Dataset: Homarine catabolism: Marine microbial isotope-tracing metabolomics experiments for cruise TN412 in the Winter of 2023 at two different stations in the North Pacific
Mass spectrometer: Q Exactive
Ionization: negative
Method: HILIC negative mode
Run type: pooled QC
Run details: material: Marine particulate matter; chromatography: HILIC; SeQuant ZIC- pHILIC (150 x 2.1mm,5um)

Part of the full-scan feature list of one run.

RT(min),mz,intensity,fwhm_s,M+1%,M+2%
4.74,115.014,7.3e4,8,-,-
4.74,92.013,6.0e4,23,-,-
4.74,64.005,5.6e4,12,-,-
4.74,151.039,4.7e4,9,-,-
4.74,148.087,4.6e4,8,-,-
4.76,87.008,1.1e5,32,-,-
4.79,61.027,7.0e4,16,-,-
4.79,105.032,5.4e4,23,-,-
4.79,232.084,5.3e4,13,-,-
4.83,83.043,6.4e4,61,-,-
4.85,110.037,4.8e4,8,-,-
4.88,61.002,1.5e5,5,-,-
4.91,93.019,6.2e4,5,-,-
4.94,192.089,6.5e4,8,-,-
4.95,93.033,3.1e5,130,-,-
4.95,112.998,6.8e4,16,-,-
4.95,219.088,6.2e4,15,-,-
4.95,170.072,5.3e4,23,-,-
4.95,123.038,5.1e4,16,-,-
4.95,96.019,5.1e4,35,-,-
4.95,269.116,4.7e4,16,-,-
4.97,213.089,2.3e5,74,-,-
4.97,129.045,6.9e4,6,-,-
4.97,126.030,6.6e4,6,-,-
4.97,240.089,6.1e4,7,-,-
4.97,120.043,4.7e4,4,-,-
4.97,212.017,4.7e4,21,-,-
5.00,164.057,9.3e4,4,-,-
5.00,272.019,6.4e4,28,-,-
5.00,177.041,6.3e4,32,-,-
5.00,100.003,5.7e4,21,-,-
5.00,174.041,4.8e4,21,-,-
5.02,110.043,2.1e5,32,-,-
5.02,201.089,1.0e5,35,-,-
5.02,97.051,6.6e4,21,-,-
5.02,64.005,5.3e4,6,-,-
5.02,89.023,5.2e4,16,-,-
5.02,141.066,5.0e4,45,-,-
5.03,217.084,4.7e4,24,-,-
5.05,121.059,1.5e5,22,-,-
5.05,135.043,1.1e5,38,-,-
5.05,252.100,7.9e4,36,-,-
5.05,182.047,7.3e4,24,-,-
5.05,110.037,5.2e4,18,-,-
5.06,336.328,7.8e4,86,-,-
5.06,214.109,6.4e4,28,-,-
5.08,61.001,3.6e5,16,-,-
5.08,238.128,5.4e4,27,-,-
5.08,140.965,5.0e4,16,-,-
5.09,115.039,1.2e5,41,-,-
5.09,61.027,7.7e4,32,-,-
5.11,175.098,6.0e4,28,-,-
5.12,235.121,8.5e4,107,-,-
5.12,471.943,6.9e4,9,-,-
5.12,231.100,6.0e4,29,-,-
5.14,135.050,8.1e4,21,-,-
5.14,80.024,5.9e4,19,-,-
5.14,215.094,5.9e4,37,-,-
5.14,288.072,5.3e4,9,-,-
5.15,214.081,1.4e5,60,-,-
5.15,143.035,1.2e5,32,-,-
5.15,121.029,7.9e4,10,-,-
5.15,64.005,6.3e4,12,-,-
5.15,171.138,4.7e4,24,-,-
5.17,61.017,4.5e5,6,-,-
5.17,76.969,4.3e5,98,-,-
5.17,79.029,1.9e5,33,-,-
5.17,132.039,6.5e4,27,-,-
5.17,187.081,6.5e4,46,-,-
5.17,226.073,6.0e4,21,-,-
5.17,267.100,5.7e4,5,-,-
5.17,162.030,5.5e4,30,-,-
5.17,128.034,5.4e4,8,-,-
5.17,272.019,5.4e4,13,-,-
5.21,79.029,1.8e5,57,-,-
5.21,170.047,7.6e4,18,-,-
5.21,85.003,6.5e4,19,-,-
5.21,179.093,6.5e4,21,-,-
5.21,64.018,5.9e4,21,-,-
5.21,266.090,5.7e4,19,-,-
5.21,181.051,4.9e4,36,-,-
5.21,112.014,4.8e4,11,-,-
5.21,217.073,4.8e4,8,-,-
5.23,134.059,1.1e5,22,-,-
5.23,149.071,6.3e4,48,-,-
5.23,126.066,6.3e4,23,-,-
5.23,185.046,6.2e4,25,-,-
5.23,184.007,6.1e4,36,-,-
5.23,251.105,6.1e4,18,-,-
5.23,93.019,5.4e4,6,-,-
5.24,74.990,8.6e4,17,-,-
5.24,217.084,6.0e4,5,-,-
5.26,197.083,6.6e4,22,-,-
5.26,141.066,6.3e4,24,-,-
5.26,218.068,5.8e4,24,-,-
5.26,147.075,5.5e4,6,-,-
5.26,226.085,5.4e4,16,-,-
5.26,170.996,5.2e4,13,-,-
5.26,212.131,5.1e4,17,-,-
5.27,148.070,8.1e4,49,-,-
5.27,312.012,6.3e4,30,-,-
5.27,89.023,5.9e4,32,-,-
5.27,199.170,5.4e4,12,-,-
5.27,141.030,5.0e4,10,-,-
5.27,83.032,4.8e4,10,-,-
5.29,112.998,4.9e4,20,-,-
5.30,100.003,5.7e4,29,-,-
5.35,93.000,3.4e5,13,-,-
5.35,135.944,2.4e5,133,-,-
5.35,182.047,7.2e4,22,-,-
5.37,61.036,8.7e4,37,-,-
5.37,85.003,6.2e4,8,-,-
5.37,90.970,6.2e4,17,-,-
5.37,93.019,4.7e4,6,-,-
5.38,61.004,5.8e4,11,-,-
5.40,115.029,1.4e5,39,-,-
5.40,61.017,1.4e5,5,-,-
5.41,135.038,5.9e4,50,-,-
5.43,105.032,4.9e4,28,-,-
5.49,207.066,7.2e4,25,-,-
5.50,146.024,5.6e4,6,-,-
5.50,215.094,5.6e4,15,-,-
5.50,124.001,4.8e4,5,-,-
5.50,96.032,4.7e4,19,-,-
5.52,158.055,6.1e4,30,-,-
5.53,73.028,2.9e5,94,-,-
5.53,91.021,1.9e5,163,-,-
5.53,64.005,5.5e4,10,-,-
5.53,199.170,5.2e4,10,-,-
5.53,239.140,4.7e4,6,-,-
5.55,160.070,5.8e4,32,-,-
5.55,232.084,5.5e4,9,-,-
5.55,110.037,4.9e4,14,-,-
5.55,377.984,4.7e4,7,-,-
5.56,61.002,2.0e5,12,-,-
5.59,134.046,1.2e5,11,-,-
5.59,473.283,5.6e4,8,-,-
5.66,71.013,3.8e5,5,-,-
5.66,61.998,1.1e5,158,-,-
5.66,151.039,7.6e4,6,-,-
5.66,83.032,5.0e4,10,-,-
5.67,148.062,2.3e5,12,-,-
5.67,94.004,2.1e5,8,-,-
5.67,138.030,2.0e5,8,-,-
5.67,112.051,1.7e5,5,-,-
5.67,188.057,1.7e5,10,-,-
5.67,137.046,1.6e5,35,-,-
5.67,93.020,1.3e5,11,-,-
5.67,68.024,1.3e5,9,-,-
5.67,72.992,1.1e5,6,-,-
5.67,96.019,1.0e5,16,-,-
5.67,222.063,9.9e4,16,-,-
5.67,126.030,9.7e4,16,-,-
5.67,218.068,8.8e4,10,-,-
5.67,217.084,5.7e4,16,-,-
5.67,231.100,5.2e4,9,-,-
5.67,115.014,5.0e4,9,-,-
5.67,107.060,4.7e4,10,-,-
5.67,69.016,4.7e4,6,-,-
5.69,207.945,6.1e4,16,-,-
5.69,101.023,5.5e4,48,-,-
5.70,62.984,2.1e5,15,-,-
5.70,273.917,8.6e4,8,-,-
5.70,218.104,8.4e4,16,-,-
5.70,313.910,6.7e4,16,-,-
5.70,215.105,5.9e4,5,-,-
5.70,175.098,5.2e4,29,-,-
5.72,187.081,6.9e4,5,-,-
5.72,170.072,6.9e4,27,-,-
5.73,61.017,2.7e5,5,-,-
5.73,61.961,1.4e5,11,-,-
5.73,61.978,1.1e5,14,-,-
5.73,129.091,6.7e4,39,-,-
5.73,379.882,5.5e4,15,-,-
5.75,62.012,8.9e4,13,-,-
5.75,92.013,5.2e4,35,-,-
5.76,108.032,8.5e4,36,-,-
5.76,61.027,7.8e4,30,-,-
5.76,101.034,7.4e4,16,-,-
5.78,182.047,7.0e4,23,-,-
5.78,114.935,6.6e4,36,-,-
5.78,148.070,6.5e4,23,-,-
5.78,419.874,5.8e4,14,-,-
5.78,129.045,5.4e4,28,-,-
5.79,61.017,4.2e5,12,-,-
5.79,129.018,4.9e4,8,-,-
5.81,312.012,5.3e4,34,-,-
5.82,214.082,1.4e5,10,-,-
5.82,300.980,4.9e4,6,-,-
5.84,473.283,6.5e4,6,-,-
5.84,132.039,5.9e4,6,-,-
5.84,165.041,5.2e4,41,-,-
5.85,152.082,7.1e4,14,-,-
5.85,203.057,5.7e4,21,-,-
5.87,180.958,4.7e4,20,-,-
5.88,107.037,1.9e5,38,-,-
5.90,177.041,6.0e4,43,-,-
5.90,215.094,5.5e4,14,-,-
5.91,367.882,9.2e4,19,-,-
5.91,80.024,6.6e4,27,-,-
